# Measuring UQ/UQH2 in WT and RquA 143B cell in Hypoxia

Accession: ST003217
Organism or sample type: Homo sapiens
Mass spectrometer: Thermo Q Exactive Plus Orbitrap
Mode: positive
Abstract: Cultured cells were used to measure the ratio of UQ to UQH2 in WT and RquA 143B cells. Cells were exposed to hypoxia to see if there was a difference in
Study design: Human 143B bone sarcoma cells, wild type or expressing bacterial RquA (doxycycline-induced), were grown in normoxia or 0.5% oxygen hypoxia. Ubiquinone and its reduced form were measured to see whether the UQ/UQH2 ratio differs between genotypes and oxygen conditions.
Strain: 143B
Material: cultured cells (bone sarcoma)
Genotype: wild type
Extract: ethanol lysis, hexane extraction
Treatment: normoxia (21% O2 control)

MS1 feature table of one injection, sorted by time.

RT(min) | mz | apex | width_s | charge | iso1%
5.11 | 675.588 | 1.3e5 | 4 | - | -
5.11 | 768.681 | 6.4e4 | 3 | 1 | 60
5.11 | 642.649 | 6.0e4 | 2 | - | -
5.11 | 842.704 | 4.5e4 | 6 | 1 | 71
5.11 | 881.693 | 4.4e4 | 1 | - | -
5.12 | 773.621 | 4.8e4 | 4 | - | -
5.12 | 795.558 | 5.1e4 | 11 | - | -
5.12 | 869.699 | 5.6e4 | 8 | - | -
5.12 | 745.506 | 5.6e4 | 2 | - | -
5.12 | 892.704 | 4.6e4 | 2 | - | -
5.12 | 828.546 | 4.3e4 | 6 | - | -
5.13 | 816.696 | 4.4e4 | 3 | - | -
5.14 | 883.672 | 4.3e4 | 13 | 1 | 57
5.14 | 617.585 | 1.7e5 | 6 | - | -
5.14 | 606.629 | 1.6e5 | 5 | 1 | 26
5.14 | 727.462 | 1.0e5 | 5 | - | -
5.14 | 740.566 | 9.9e4 | 2 | - | -
5.14 | 647.458 | 5.6e4 | 4 | - | -
5.14 | 846.523 | 4.8e4 | 3 | - | -
5.14 | 788.501 | 4.3e4 | 6 | - | -
5.15 | 849.274 | 1.1e5 | 3 | - | -
5.15 | 848.276 | 1.2e5 | 3 | - | -
5.15 | 850.273 | 1.0e5 | 3 | 1 | 56
5.15 | 994.325 | 6.2e4 | 7 | - | -
5.15 | 871.714 | 4.9e4 | 6 | - | -
5.15 | 839.507 | 4.7e4 | 15 | - | -
5.15 | 945.739 | 4.7e4 | 10 | - | -
5.15 | 678.494 | 4.6e4 | 4 | - | -
5.15 | 723.511 | 4.5e4 | 3 | - | -
5.15 | 682.470 | 4.5e4 | 3 | - | -
5.15 | 823.529 | 4.5e4 | 10 | - | -
5.15 | 745.512 | 6.4e4 | 4 | - | -
5.15 | 812.503 | 4.7e4 | 15 | - | -
5.17 | 639.653 | 1.6e5 | 6 | - | -
5.17 | 666.684 | 1.0e5 | 4 | - | -
5.17 | 864.764 | 4.7e4 | 1 | - | -
5.17 | 995.333 | 6.0e4 | 6 | - | -
5.17 | 996.324 | 5.5e4 | 5 | 1 | 61
5.17 | 665.650 | 5.2e4 | 3 | - | -
5.17 | 683.416 | 4.4e4 | 4 | - | -
5.17 | 683.552 | 4.3e4 | 4 | - | -
5.17 | 844.710 | 6.8e4 | 4 | - | -
5.17 | 846.528 | 5.1e4 | 3 | - | -
5.18 | 767.566 | 5.8e4 | 2 | - | -
5.18 | 838.739 | 4.9e4 | 6 | - | -
5.18 | 631.547 | 2.2e5 | 5 | - | -
5.18 | 640.642 | 1.6e5 | 69 | - | -
5.18 | 919.730 | 9.5e4 | 10 | - | -
5.18 | 822.500 | 9.4e4 | 1 | 1 | 42
5.18 | 921.740 | 6.1e4 | 11 | - | -
5.18 | 604.531 | 5.8e4 | 2 | - | -
5.18 | 935.709 | 5.2e4 | 7 | - | -
5.18 | 724.510 | 4.7e4 | 7 | - | -
5.18 | 864.523 | 4.6e4 | 4 | - | -
5.18 | 843.706 | 1.2e5 | 7 | - | -
5.18 | 795.706 | 7.7e4 | 11 | - | -
5.18 | 705.597 | 4.9e4 | 1 | - | -
5.18 | 723.517 | 4.7e4 | 1 | - | -
5.18 | 667.687 | 4.2e4 | 4 | - | -
5.18 | 744.508 | 1.8e5 | 16 | - | -
5.18 | 870.714 | 6.3e4 | 5 | - | -
5.18 | 920.721 | 6.0e4 | 11 | - | -
5.18 | 812.479 | 5.2e4 | 3 | - | -
5.19 | 817.698 | 4.4e4 | 5 | - | -
5.20 | 744.532 | 1.5e5 | 1 | - | -
5.20 | 772.508 | 6.2e4 | 1 | - | -
5.20 | 727.569 | 2.6e5 | 5 | - | -
5.20 | 743.538 | 1.7e5 | 5 | - | -
5.20 | 689.184 | 6.3e4 | 2 | - | -
5.20 | 793.547 | 5.6e4 | 4 | - | -
5.20 | 716.620 | 5.0e4 | 3 | - | -
5.20 | 742.550 | 4.6e4 | 1 | - | -
5.21 | 608.564 | 4.4e4 | 1 | - | -
5.21 | 774.531 | 5.0e4 | 4 | - | -
5.21 | 744.514 | 1.8e5 | 1 | - | -
5.21 | 771.501 | 1.3e5 | 2 | - | -
5.21 | 820.543 | 5.6e4 | 14 | - | -
5.22 | 688.203 | 1.3e5 | 4 | - | -
5.22 | 704.421 | 1.1e5 | 1 | - | -
5.22 | 894.713 | 7.6e4 | 12 | - | -
5.22 | 689.175 | 6.8e4 | 1 | - | -
5.22 | 794.550 | 5.1e4 | 1 | - | -
5.22 | 705.130 | 2.1e5 | 3 | 1 | 68
5.22 | 661.668 | 1.3e5 | 5 | - | -
5.22 | 656.638 | 9.3e4 | 7 | 1 | 50
5.22 | 886.689 | 5.0e4 | 1 | - | -
5.22 | 859.675 | 7.8e4 | 7 | - | -
5.22 | 911.713 | 7.2e4 | 6 | - | -
5.22 | 690.156 | 4.9e4 | 3 | - | -
5.22 | 605.528 | 4.5e4 | 2 | - | -
5.23 | 695.699 | 7.3e4 | 6 | 1 | 52
5.23 | 683.419 | 5.7e4 | 2 | - | -
5.23 | 689.176 | 5.4e4 | 1 | - | -
5.23 | 794.544 | 5.2e4 | 1 | - | -
5.23 | 724.521 | 5.0e4 | 3 | - | -
5.23 | 910.698 | 4.4e4 | 12 | - | -
5.23 | 767.570 | 8.5e4 | 4 | - | -
5.23 | 791.550 | 7.9e4 | 8 | - | -
5.23 | 822.523 | 7.0e4 | 4 | - | -
5.23 | 794.564 | 6.6e4 | 1 | - | -
5.23 | 782.711 | 4.5e4 | 6 | - | -
5.23 | 740.602 | 9.2e4 | 2 | - | -
5.23 | 716.540 | 6.3e4 | 3 | - | -
5.23 | 742.530 | 5.7e4 | 4 | - | -
5.24 | 766.557 | 1.7e5 | 37 | - | -
5.24 | 794.697 | 1.7e5 | 11 | - | -
5.24 | 748.579 | 1.5e5 | 4 | - | -
5.24 | 893.710 | 1.5e5 | 12 | - | -
5.24 | 832.582 | 1.5e5 | 8 | 1 | 48
5.24 | 740.622 | 1.3e5 | 2 | 1 | 42
5.24 | 727.448 | 1.3e5 | 5 | - | -
5.24 | 632.854 | 1.0e5 | 4 | 1 | 57
5.24 | 650.415 | 9.9e4 | 2 | 1 | 47
5.24 | 814.532 | 9.2e4 | 33 | - | -
5.24 | 885.693 | 8.8e4 | 7 | - | -
5.24 | 777.560 | 8.4e4 | 80 | - | -
5.24 | 650.870 | 8.4e4 | 5 | 1 | 57
5.24 | 852.651 | 7.3e4 | 2 | - | -
5.24 | 626.600 | 7.2e4 | 1 | - | -
5.24 | 844.716 | 7.1e4 | 5 | - | -
5.24 | 909.683 | 7.0e4 | 14 | - | -
5.24 | 800.555 | 7.0e4 | 8 | - | -
5.24 | 793.550 | 6.8e4 | 2 | - | -
5.24 | 723.502 | 6.6e4 | 5 | - | -
5.24 | 840.562 | 6.5e4 | 2 | - | -
5.24 | 865.696 | 6.4e4 | 1 | - | -
5.24 | 633.421 | 6.0e4 | 6 | - | -
5.24 | 672.387 | 6.0e4 | 3 | - | -
5.24 | 871.724 | 5.6e4 | 3 | 1 | 49
5.24 | 683.416 | 5.6e4 | 3 | - | -
5.24 | 633.464 | 5.3e4 | 1 | - | -
5.24 | 775.553 | 5.1e4 | 5 | - | -
5.24 | 609.636 | 5.0e4 | 1 | - | -
5.24 | 672.862 | 4.9e4 | 4 | - | -
5.24 | 749.564 | 4.8e4 | 3 | - | -
5.24 | 686.561 | 4.8e4 | 6 | - | -
5.24 | 903.670 | 4.5e4 | 1 | - | -
5.24 | 731.559 | 4.4e4 | 5 | - | -
5.24 | 607.619 | 4.4e4 | 1 | - | -
5.24 | 716.554 | 7.0e4 | 19 | - | -
5.24 | 679.104 | 4.9e4 | 3 | - | -
5.24 | 726.586 | 9.0e4 | 3 | - | -
5.24 | 785.574 | 4.6e4 | 2 | - | -
5.24 | 730.531 | 9.7e4 | 1 | - | -
5.24 | 798.574 | 9.3e4 | 13 | - | -
5.24 | 848.669 | 5.8e4 | 3 | - | -
5.24 | 820.553 | 5.6e4 | 5 | - | -
5.24 | 626.609 | 5.1e4 | 1 | - | -
5.24 | 604.527 | 4.7e4 | 2 | - | -
5.26 | 727.585 | 6.8e4 | 2 | - | -
5.26 | 617.605 | 5.9e4 | 1 | - | -
5.27 | 773.589 | 4.4e4 | 2 | - | -
5.27 | 672.536 | 7.1e4 | 2 | - | -
5.27 | 644.630 | 7.0e4 | 1 | - | -
5.27 | 650.418 | 6.6e4 | 4 | - | -
5.27 | 841.692 | 5.1e4 | 2 | - | -
5.27 | 629.382 | 5.0e4 | 3 | - | -
5.27 | 633.466 | 4.5e4 | 1 | - | -
5.27 | 812.504 | 4.3e4 | 2 | - | -
5.27 | 724.513 | 4.2e4 | 1 | - | -
5.28 | 822.501 | 8.1e4 | 1 | - | -
5.28 | 628.376 | 9.3e4 | 4 | - | -
5.28 | 740.582 | 9.1e4 | 3 | - | -
5.29 | 705.594 | 5.6e4 | 1 | - | -
5.29 | 866.699 | 9.4e4 | 5 | - | -
5.29 | 833.664 | 9.0e4 | 15 | - | -
5.29 | 637.634 | 6.5e4 | 1 | - | -
5.29 | 743.574 | 6.2e4 | 3 | - | -
5.29 | 822.525 | 6.1e4 | 1 | - | -
5.29 | 848.672 | 5.3e4 | 3 | - | -
5.29 | 911.711 | 5.3e4 | 9 | 1 | 72
5.29 | 813.714 | 4.9e4 | 1 | - | -
5.29 | 870.711 | 4.7e4 | 4 | - | -
5.29 | 724.526 | 4.7e4 | 2 | - | -
5.29 | 816.529 | 4.4e4 | 1 | - | -
5.30 | 864.700 | 1.9e5 | 4 | - | -
5.30 | 865.701 | 1.7e5 | 4 | - | -
5.30 | 883.739 | 1.6e5 | 4 | - | -
5.30 | 867.702 | 8.0e4 | 7 | - | -
5.30 | 927.620 | 7.2e4 | 3 | 1 | 69
5.30 | 774.551 | 4.9e4 | 1 | - | -
5.30 | 626.609 | 4.9e4 | 1 | - | -
5.30 | 887.683 | 1.6e5 | 4 | 1 | 56
5.31 | 882.734 | 2.5e5 | 4 | - | -
5.31 | 727.465 | 1.1e5 | 1 | - | -
5.31 | 884.751 | 7.0e4 | 4 | - | -
5.31 | 745.560 | 5.9e4 | 2 | - | -
5.31 | 833.592 | 5.5e4 | 1 | - | -
5.31 | 785.588 | 5.5e4 | 3 | - | -
5.31 | 906.650 | 4.5e4 | 2 | - | -
5.32 | 833.663 | 8.7e4 | 3 | - | -
5.32 | 848.671 | 6.0e4 | 10 | - | -
5.32 | 852.649 | 5.4e4 | 2 | - | -
5.32 | 859.676 | 5.1e4 | 5 | - | -
5.32 | 863.698 | 2.1e5 | 7 | - | -
5.32 | 740.573 | 9.1e4 | 2 | - | -
5.32 | 751.534 | 8.7e4 | 15 | - | -
5.32 | 820.544 | 4.8e4 | 2 | - | -
5.32 | 661.428 | 4.8e4 | 53 | - | -
5.32 | 861.683 | 4.8e4 | 8 | - | -
5.32 | 645.627 | 4.5e4 | 6 | - | -
5.32 | 849.659 | 4.3e4 | 2 | - | -
5.33 | 698.633 | 1.0e5 | 4 | - | -
5.33 | 637.623 | 8.8e4 | 4 | - | -
5.33 | 727.466 | 8.7e4 | 1 | - | -
5.33 | 701.608 | 5.5e4 | 3 | - | -
5.33 | 880.717 | 1.4e5 | 8 | - | -
5.33 | 644.616 | 7.0e4 | 25 | - | -
5.34 | 679.680 | 8.9e4 | 5 | - | -
5.34 | 812.483 | 5.9e4 | 5 | - | -
5.34 | 921.764 | 5.0e4 | 1 | - | -
5.34 | 609.638 | 4.9e4 | 1 | - | -
5.34 | 844.712 | 4.4e4 | 5 | - | -
5.34 | 704.567 | 2.4e5 | 7 | 1 | 36
5.34 | 881.728 | 9.9e4 | 9 | - | -
5.34 | 822.500 | 8.2e4 | 5 | - | -
5.34 | 717.570 | 7.5e4 | 6 | - | -
5.34 | 975.773 | 6.0e4 | 5 | - | -
5.34 | 820.536 | 5.0e4 | 2 | 1 | 53
5.34 | 871.716 | 4.9e4 | 6 | - | -
5.34 | 774.534 | 4.8e4 | 6 | - | -
5.34 | 898.740 | 5.8e4 | 2 | 1 | 68
5.34 | 785.569 | 5.3e4 | 2 | - | -
5.34 | 812.502 | 5.3e4 | 2 | - | -
5.34 | 678.499 | 4.5e4 | 10 | - | -
5.34 | 740.559 | 7.7e4 | 7 | - | -
5.34 | 856.553 | 4.4e4 | 12 | 1 | 39
5.35 | 793.551 | 6.3e4 | 4 | - | -
5.35 | 699.639 | 5.0e4 | 3 | - | -
5.35 | 787.492 | 4.7e4 | 7 | - | -
5.35 | 616.626 | 2.3e5 | 10 | - | -
5.35 | 719.542 | 1.3e5 | 5 | - | -
5.35 | 626.606 | 6.8e4 | 3 | - | -
5.35 | 796.717 | 6.2e4 | 3 | 1 | 53
5.35 | 840.542 | 6.1e4 | 11 | - | -
5.35 | 794.558 | 5.5e4 | 10 | - | -
5.35 | 742.538 | 5.1e4 | 5 | - | -
5.35 | 643.662 | 4.6e4 | 12 | - | -
5.35 | 976.782 | 4.3e4 | 4 | - | -
5.35 | 721.527 | 4.2e4 | 1 | - | -
5.36 | 841.700 | 5.0e4 | 6 | - | -
5.37 | 793.561 | 6.7e4 | 1 | - | -
5.37 | 873.702 | 5.1e4 | 4 | - | -
5.37 | 683.420 | 5.0e4 | 1 | - | -
5.37 | 785.570 | 4.4e4 | 2 | - | -
5.37 | 611.597 | 1.8e5 | 96 | - | -
5.38 | 794.688 | 8.9e4 | 1 | - | -
5.39 | 893.691 | 5.3e4 | 1 | - | -
5.39 | 795.680 | 5.1e4 | 3 | - | -
5.39 | 797.595 | 2.3e5 | 21 | - | -
5.39 | 893.718 | 5.8e4 | 1 | - | -
5.40 | 822.528 | 7.4e4 | 2 | - | -
5.40 | 899.764 | 6.4e4 | 14 | - | -
5.40 | 794.699 | 1.1e5 | 10 | - | -
5.40 | 833.591 | 1.1e5 | 8 | - | -
5.40 | 690.629 | 5.1e4 | 5 | - | -
5.40 | 774.549 | 4.2e4 | 1 | - | -
5.40 | 816.548 | 4.2e4 | 3 | - | -
5.40 | 702.522 | 4.2e4 | 1 | - | -
5.40 | 833.566 | 1.1e5 | 2 | - | -
5.40 | 878.684 | 4.9e4 | 2 | - | -
5.40 | 820.552 | 4.8e4 | 3 | - | -
5.42 | 887.709 | 1.9e5 | 8 | 1 | 58
5.43 | 866.794 | 1.1e5 | 8 | - | -
5.43 | 702.617 | 8.4e4 | 4 | - | -
5.43 | 867.777 | 5.6e4 | 7 | - | -
5.43 | 616.642 | 2.3e5 | 1 | - | -
5.43 | 623.642 | 8.4e4 | 5 | - | -
5.43 | 705.582 | 5.5e4 | 1 | - | -
5.43 | 624.635 | 4.8e4 | 7 | - | -
5.44 | 813.714 | 5.9e4 | 1 | - | -
5.44 | 622.649 | 2.1e5 | 3 | - | -
5.44 | 915.698 | 6.0e4 | 3 | - | -
5.44 | 743.613 | 4.3e4 | 3 | - | -
5.45 | 846.721 | 6.9e4 | 5 | - | -
5.45 | 822.501 | 8.8e4 | 5 | - | -
5.45 | 836.696 | 7.0e4 | 18 | - | -
5.45 | 800.555 | 6.5e4 | 19 | - | -
5.45 | 893.687 | 6.5e4 | 10 | - | -
5.45 | 757.548 | 5.9e4 | 6 | - | -
5.45 | 784.724 | 5.6e4 | 5 | - | -
5.45 | 764.674 | 5.6e4 | 4 | 1 | 40
5.45 | 840.754 | 5.3e4 | 3 | 1 | 58
5.45 | 742.538 | 4.7e4 | 14 | - | -
5.45 | 894.703 | 4.7e4 | 4 | - | -
5.46 | 602.621 | 2.6e5 | 5 | 1 | 38
5.46 | 897.748 | 2.4e5 | 11 | - | -
5.46 | 785.610 | 1.7e5 | 3 | 1 | 39
5.46 | 913.726 | 1.4e5 | 10 | 1 | 55
5.46 | 861.691 | 1.0e5 | 9 | - | -
5.46 | 730.544 | 9.0e4 | 21 | - | -
5.46 | 805.581 | 8.7e4 | 57 | - | -
5.46 | 606.630 | 8.4e4 | 7 | - | -
5.46 | 923.759 | 8.4e4 | 13 | 1 | 65
5.46 | 846.536 | 6.4e4 | 17 | - | -
5.46 | 820.546 | 5.0e4 | 3 | - | -
5.46 | 614.808 | 4.8e4 | 17 | - | -
5.46 | 794.558 | 6.0e4 | 8 | - | -
5.47 | 845.722 | 1.2e5 | 8 | - | -
5.47 | 840.766 | 4.6e4 | 1 | - | -
5.47 | 898.752 | 1.4e5 | 11 | - | -
5.48 | 892.819 | 6.8e4 | 10 | - | -
5.48 | 608.575 | 5.3e4 | 8 | - | -
5.48 | 811.613 | 1.3e5 | 5 | - | -
5.48 | 704.414 | 1.2e5 | 63 | - | -
5.48 | 785.595 | 1.2e5 | 2 | - | -
5.48 | 711.572 | 8.7e4 | 5 | - | -
5.48 | 617.630 | 8.5e4 | 23 | - | -
5.48 | 626.603 | 7.7e4 | 7 | - | -
5.48 | 741.525 | 7.3e4 | 71 | - | -
5.48 | 795.685 | 6.7e4 | 3 | - | -
5.48 | 840.555 | 6.1e4 | 6 | - | -
5.48 | 683.413 | 5.5e4 | 22 | - | -
5.48 | 878.677 | 5.4e4 | 10 | - | -
5.48 | 701.517 | 5.2e4 | 2 | - | -
5.48 | 939.738 | 4.9e4 | 6 | 1 | 60
5.48 | 688.437 | 4.7e4 | 22 | - | -
5.48 | 816.531 | 4.6e4 | 22 | - | -
5.48 | 879.706 | 4.5e4 | 4 | - | -
5.49 | 771.501 | 1.3e5 | 2 | - | -
5.49 | 600.460 | 6.3e4 | 4 | - | -
5.49 | 790.695 | 4.4e4 | 4 | 1 | 50
5.49 | 678.498 | 4.3e4 | 7 | - | -
5.49 | 820.556 | 5.5e4 | 2 | - | -
5.49 | 889.683 | 5.2e4 | 5 | - | -
5.49 | 823.505 | 4.4e4 | 3 | - | -
5.49 | 915.703 | 4.4e4 | 2 | - | -
5.49 | 740.539 | 6.2e4 | 2 | - | -
5.49 | 813.692 | 4.7e4 | 2 | - | -
5.49 | 712.575 | 4.3e4 | 4 | - | -
5.49 | 623.623 | 4.7e4 | 9 | - | -
5.49 | 762.554 | 4.3e4 | 2 | - | -
5.49 | 690.524 | 4.2e4 | 8 | - | -
5.51 | 701.543 | 7.9e4 | 3 | - | -
5.51 | 626.609 | 6.7e4 | 2 | - | -
5.51 | 795.703 | 5.8e4 | 9 | - | -
5.51 | 840.761 | 4.7e4 | 3 | - | -
5.51 | 837.634 | 4.6e4 | 8 | - | -
5.51 | 846.546 | 6.1e4 | 2 | - | -
5.51 | 911.715 | 5.5e4 | 14 | - | -
5.51 | 802.499 | 5.0e4 | 3 | - | -
5.52 | 846.723 | 5.3e4 | 1 | - | -
5.53 | 605.606 | 1.2e5 | 1 | 1 | 55
5.53 | 798.561 | 8.8e4 | 9 | - | -
5.53 | 767.570 | 8.2e4 | 32 | - | -
5.53 | 626.603 | 7.3e4 | 4 | - | -
5.53 | 705.580 | 6.4e4 | 7 | - | -
5.53 | 846.558 | 5.6e4 | 2 | - | -
5.53 | 717.552 | 4.2e4 | 3 | - | -
5.53 | 726.457 | 2.4e5 | 170 | - | -
5.53 | 663.682 | 1.3e5 | 9 | - | -
5.53 | 870.718 | 6.2e4 | 8 | - | -
5.53 | 823.529 | 4.4e4 | 3 | - | -
5.53 | 616.626 | 1.9e5 | 1 | - | -
5.54 | 813.714 | 4.7e4 | 7 | - | -
5.54 | 716.542 | 5.1e4 | 3 | 1 | 69
5.55 | 869.721 | 1.2e5 | 8 | - | -
5.55 | 704.695 | 4.3e4 | 6 | - | -
5.55 | 822.504 | 8.8e4 | 3 | - | -
5.55 | 840.552 | 6.1e4 | 1 | - | -
5.56 | 774.601 | 5.3e4 | 4 | - | -
5.56 | 822.528 | 9.0e4 | 1 | - | -
5.56 | 772.525 | 7.4e4 | 26 | - | -
5.56 | 840.539 | 6.8e4 | 11 | - | -
5.56 | 820.552 | 5.7e4 | 3 | - | -
5.56 | 880.709 | 4.8e4 | 9 | - | -
5.56 | 621.633 | 4.7e4 | 13 | - | -
5.56 | 922.747 | 4.4e4 | 12 | - | -
5.57 | 605.623 | 1.3e5 | 2 | 1 | 51
5.57 | 846.547 | 6.6e4 | 9 | - | -
5.57 | 740.537 | 7.8e4 | 9 | - | -
5.57 | 716.636 | 7.1e4 | 1 | - | -
5.57 | 840.737 | 4.7e4 | 2 | - | -
5.58 | 798.558 | 6.9e4 | 2 | - | -
5.58 | 619.628 | 6.0e4 | 1 | - | -
5.58 | 702.667 | 5.4e4 | 1 | - | -
5.58 | 878.671 | 4.7e4 | 7 | - | -
5.58 | 894.724 | 4.3e4 | 1 | - | -
5.59 | 922.292 | 8.1e4 | 4 | 1 | 91
5.59 | 757.661 | 4.5e4 | 3 | - | -
5.59 | 773.612 | 1.3e5 | 5 | 1 | 46
5.59 | 895.725 | 1.3e5 | 35 | - | -
5.59 | 783.578 | 1.2e5 | 2 | - | -
5.59 | 800.630 | 6.7e4 | 3 | - | -
5.59 | 778.698 | 5.4e4 | 4 | - | -
5.59 | 619.618 | 6.1e4 | 1 | - | -
5.60 | 605.624 | 1.2e5 | 1 | - | -
5.60 | 643.669 | 4.9e4 | 1 | - | -
5.60 | 957.614 | 1.1e5 | 4 | 1 | 54
5.60 | 979.596 | 6.7e4 | 4 | 1 | 75
5.60 | 848.538 | 5.9e4 | 18 | - | -
5.60 | 820.552 | 5.1e4 | 3 | - | -
5.60 | 771.628 | 5.0e4 | 3 | - | -
5.61 | 799.621 | 1.6e5 | 5 | - | -
5.61 | 698.258 | 6.0e4 | 4 | - | -
5.61 | 702.653 | 1.1e5 | 4 | - | -
5.62 | 716.648 | 1.6e5 | 6 | 1 | 53
5.62 | 824.751 | 1.1e5 | 5 | - | -
5.62 | 802.774 | 5.3e4 | 6 | - | -
5.62 | 915.686 | 1.4e5 | 5 | - | -
